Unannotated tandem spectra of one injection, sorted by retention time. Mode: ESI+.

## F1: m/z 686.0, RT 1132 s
mz_array: [284.8, 342.0, 354.8, 355.9, 358.0, 358.7, 359.6, 360.5, 372.4, 428.8, 429.8, 430.8, 461.4]
intensity_array: [6, 6, 12, 7, 12, 40, 43, 8, 9, 61, 100, 21, 13]

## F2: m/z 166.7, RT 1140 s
mz_array: [104.7, 124.8, 134.1, 134.7, 148.9, 152.4, 166.6]
intensity_array: [7, 11, 17, 50, 100, 33, 10]

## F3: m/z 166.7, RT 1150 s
mz_array: [120.0, 133.7, 134.7, 148.9, 149.5, 151.3, 152.6, 166.4]
intensity_array: [20, 5, 67, 100, 17, 10, 31, 39]

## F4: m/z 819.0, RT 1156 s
mz_array: [428.0, 601.9, 672.8, 721.7, 777.8, 781.3, 819.3]
intensity_array: [36, 57, 22, 88, 26, 11, 100]

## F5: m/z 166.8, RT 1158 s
mz_array: [119.8, 134.6, 148.2, 148.9, 152.7, 163.0, 166.6]
intensity_array: [20, 42, 7, 100, 32, 4, 8]

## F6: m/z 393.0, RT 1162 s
mz_array: [149.0, 150.0, 150.8, 165.7, 166.8, 167.7, 168.7, 180.9, 260.4, 261.4, 278.7, 279.8, 280.8]
intensity_array: [100, 52, 7, 4, 41, 23, 7, 4, 21, 28, 41, 87, 15]

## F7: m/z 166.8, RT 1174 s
mz_array: [105.0, 120.0, 134.8, 148.9, 152.5, 163.0]
intensity_array: [4, 22, 47, 100, 17, 7]

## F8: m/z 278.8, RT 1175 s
mz_array: [147.1, 149.0, 166.7, 196.5, 201.8, 204.2, 204.8, 231.8, 232.8, 260.8]
intensity_array: [7, 16, 27, 11, 9, 6, 100, 8, 5, 22]

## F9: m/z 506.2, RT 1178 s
mz_array: [280.3, 282.8, 317.3, 373.7, 376.1, 393.5, 394.4, 406.4, 427.6, 448.9, 458.9, 469.8, 488.9, 498.0, 506.4]
intensity_array: [11, 14, 26, 10, 100, 15, 6, 25, 5, 20, 28, 16, 12, 10, 19]

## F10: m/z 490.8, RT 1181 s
mz_array: [201.8, 266.7, 279.7, 280.4, 284.3, 296.8, 298.6, 349.7, 350.4, 378.7, 386.6, 394.6, 401.6, 403.1, 410.2, 419.7, 446.6, 462.4, 490.5]
intensity_array: [5, 100, 14, 18, 14, 5, 14, 6, 5, 66, 6, 5, 8, 6, 30, 12, 12, 11, 26]

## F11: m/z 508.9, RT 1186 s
mz_array: [207.8, 255.1, 264.6, 270.4, 284.6, 319.5, 327.2, 332.1, 337.4, 360.1, 377.5, 381.5, 382.2, 383.8, 391.1, 392.0, 395.5, 409.1, 417.0, 427.5, 453.1, 476.6, 479.8, 489.0, 492.2, 509.1]
intensity_array: [21, 11, 18, 26, 73, 14, 8, 29, 28, 32, 10, 100, 28, 7, 21, 14, 48, 8, 17, 10, 13, 26, 52, 7, 14, 41]

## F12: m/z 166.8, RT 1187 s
mz_array: [119.9, 134.7, 135.7, 148.9, 152.5, 154.4, 166.6]
intensity_array: [24, 37, 8, 100, 29, 5, 18]

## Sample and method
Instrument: LCQ Advantage
Preparation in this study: Culture extracts fractionated into seven fractions (A-G), each run in triplicate; LC-MS/MS on an LCQ Advantage ion trap.
Run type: medium control
Treatment: untreated
Project: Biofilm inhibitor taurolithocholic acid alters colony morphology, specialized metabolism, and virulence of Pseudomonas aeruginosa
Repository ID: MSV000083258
